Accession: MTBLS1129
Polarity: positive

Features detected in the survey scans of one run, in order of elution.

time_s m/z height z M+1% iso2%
439 751.415 4.9e3 - - -
439 570.461 2.0e3 - - -
439 734.572 2.5e3 - - -
439 482.416 4.6e3 1 28 -
439 239.966 3.1e3 - - -
439 514.327 3.3e3 - - -
439 401.738 2.7e3 2 50 -
440 371.765 6.1e3 2 49 -
440 399.769 4.7e3 - - -
440 534.390 2.6e3 - - -
440 746.568 3.9e3 - - -
440 526.429 2.3e3 1 36 -
441 326.306 2.7e3 - - -
441 125.086 6.2e3 - - -
441 273.914 3.3e3 - - -
441 407.272 2.5e3 - - -
441 384.303 1.9e3 - - -
442 437.194 3.8e3 - - -
442 311.255 3.1e3 - - -
442 702.537 2.6e3 - - -
442 220.026 2.0e3 - - -
442 423.262 2.1e3 - - -
442 236.073 2.0e3 - - -
442 340.393 6.7e3 1 27 -
442 138.102 2.5e3 - - -
442 382.439 2.1e3 - - -
443 247.167 1.9e3 - - -
443 229.142 4.6e3 - - -
443 658.508 2.4e3 1 43 -
444 201.975 3.7e3 - - -
444 766.542 3.4e3 - - -
444 538.345 3.2e3 - - -
444 599.504 2.4e3 - - -
444 478.328 7.4e3 - - -
444 362.237 3.0e3 - - -
444 754.536 2.9e3 - - -
444 603.532 4.0e3 - - -
444 461.285 2.5e3 - - -
444 516.390 3.1e3 - - -
444 751.393 3.0e3 1 44 -
444 496.337 2.6e3 - - -
444 628.538 2.3e3 - - -
444 305.157 2.3e3 - - -
445 735.415 1.4e4 1 42 -
445 217.104 6.6e3 - - -
445 614.481 3.4e3 1 38 -
445 220.023 2.0e3 - - -
445 118.122 1.2e4 - - -
446 504.344 3.1e3 - - -
446 111.092 2.4e3 - - -
446 559.383 2.1e3 - - -
446 354.286 4.1e3 - - -
446 570.460 3.5e3 1 34 -
446 166.107 3.2e3 - - -
446 258.130 2.7e3 - - -
447 706.588 2.1e3 - - -
447 790.551 3.6e3 - - -
447 236.070 2.2e3 - - -
447 694.466 2.6e3 1 36 -
447 247.167 2.6e3 - - -
448 526.430 3.8e3 1 28 -
448 497.153 2.3e3 - - -
448 802.520 1.9e3 - - -
448 373.211 1.0e4 1 18 -
448 311.238 8.8e3 1 19 -
448 351.219 6.9e3 1 35 -
448 453.158 2.5e3 - - -
448 518.363 2.3e3 - - -
448 293.225 2.0e3 - - -
448 798.539 1.9e3 - - -
448 435.181 5.1e3 1 25 -
448 399.262 2.4e3 - - -
448 274.273 2.0e3 - - -
448 824.550 1.9e3 - - -
449 460.269 2.6e3 - - -
449 835.658 1.9e3 - - -
449 305.247 3.2e3 - - -
449 384.306 2.5e3 - - -
449 480.346 2.0e3 - - -
450 679.419 4.3e3 1 41 -
450 482.401 2.6e3 - - -
450 706.579 2.1e3 - - -
450 695.393 2.1e3 - - -
450 624.319 1.9e3 - - -
450 230.138 1.9e3 - - -
450 443.337 2.2e3 - - -
450 198.940 9.1e3 - - -
450 280.096 7.0e3 - - -
450 310.310 5.1e3 - - -
450 319.196 4.5e3 - - -
451 256.263 1.3e4 1 16 -
451 804.548 1.1e4 1 44 -
451 343.286 1.1e4 - - -
451 125.086 6.8e3 - - -
451 623.316 6.0e3 - - -
451 428.335 6.0e3 1 29 -
451 744.588 5.5e3 1 43 -
451 341.306 5.3e3 - - -
451 754.533 4.7e3 1 30 -
451 422.762 3.9e3 - - -
451 111.019 2.7e3 - - -
451 913.529 2.5e3 1 43 -
451 824.560 2.1e3 - - -
451 835.666 2.0e3 - - -
451 893.555 2.0e3 1 46 -
451 778.534 9.5e3 1 45 -
451 766.546 5.2e3 - - -
451 355.283 4.8e3 - - -
451 605.550 4.1e3 1 42 -
451 741.531 3.4e3 - - -
451 565.313 3.4e3 1 29 -
451 768.550 3.4e3 - - -
451 407.257 2.9e3 - - -
451 844.526 2.8e3 - - -
451 258.130 2.8e3 - - -
451 740.529 2.1e3 - - -
451 357.300 2.1e3 - - -
451 356.285 1.9e3 - - -
451 125.083 6.6e3 - - -
451 790.545 4.2e3 - - -
451 516.387 3.3e3 - - -
451 546.487 3.2e3 - - -
451 796.519 2.5e3 - - -
452 229.139 4.7e3 - - -
452 376.317 3.8e3 - - -
452 583.323 6.1e3 - - -
452 740.521 1.9e3 - - -
452 766.533 4.2e3 - - -
453 385.347 6.7e3 1 29 -
453 311.152 6.5e3 1 33 35
453 352.177 6.0e3 - - -
453 219.210 3.3e3 - - -
453 334.205 2.9e3 - - -
453 354.172 2.6e3 - - -
453 318.225 2.2e3 - - -
453 237.219 9.5e3 1 17 -
453 352.181 6.1e3 - - -
453 220.023 2.2e3 - - -
453 293.177 2.1e3 - - -
454 753.360 1.3e4 1 39 37
454 804.401 8.0e3 1 39 -
454 755.494 7.9e3 - - -
454 378.183 7.7e3 2 40 -
454 703.448 7.3e3 1 36 -
454 360.211 7.3e3 2 59 -
454 325.138 7.3e3 - - -
454 529.257 6.1e3 1 32 -
454 781.396 3.7e3 - - -
454 721.557 2.7e3 - - -
454 757.375 2.3e3 - - -
454 775.347 2.0e3 - - -
454 697.298 1.9e3 - - -
454 473.416 1.5e4 1 7 -
454 159.077 1.2e4 1 9 -
454 529.252 6.3e3 1 31 -
454 585.319 3.1e3 - - -
454 490.217 2.7e3 - - -
455 741.405 1.2e4 - - -
455 627.534 5.2e3 - - -
455 407.262 2.1e3 - - -
455 367.191 2.1e3 - - -
455 588.444 1.9e3 - - -
455 327.215 1.5e4 1 30 16
455 118.066 1.3e4 - - -
455 221.154 9.8e3 - - -
455 717.679 9.7e3 - - -
455 365.161 4.5e3 - - -
455 712.451 4.3e3 - - -
455 713.445 4.3e3 - - -
455 395.204 2.3e3 - - -
456 669.418 1.0e4 1 36 -
456 411.181 9.1e3 1 24 -
456 235.169 6.5e3 - - -
456 687.389 5.4e3 1 41 42
456 429.156 3.1e3 - - -
456 358.166 3.1e3 - - -
456 207.136 3.0e3 - - -
456 802.536 2.9e3 - - -
456 428.174 2.6e3 - - -
456 386.255 2.1e3 - - -
456 734.569 5.4e3 - - -
456 592.470 2.5e3 1 33 -
456 220.026 2.2e3 - - -
457 480.343 2.7e3 - - -
457 343.788 4.9e3 - - -
457 720.558 2.6e3 - - -
457 506.496 2.4e3 - - -
457 484.469 3.4e3 - - -
457 313.273 3.1e3 - - -
457 448.361 1.9e3 - - -
458 425.287 8.3e3 - - -
458 354.283 4.5e3 - - -
458 171.145 1.9e3 - - -
458 455.345 1.9e3 - - -
458 142.983 4.5e3 - - -
458 284.292 2.1e3 - - -
458 410.471 2.3e3 - - -
458 243.883 2.0e3 - - -
458 271.158 1.9e3 - - -
459 171.149 1.9e3 - - -
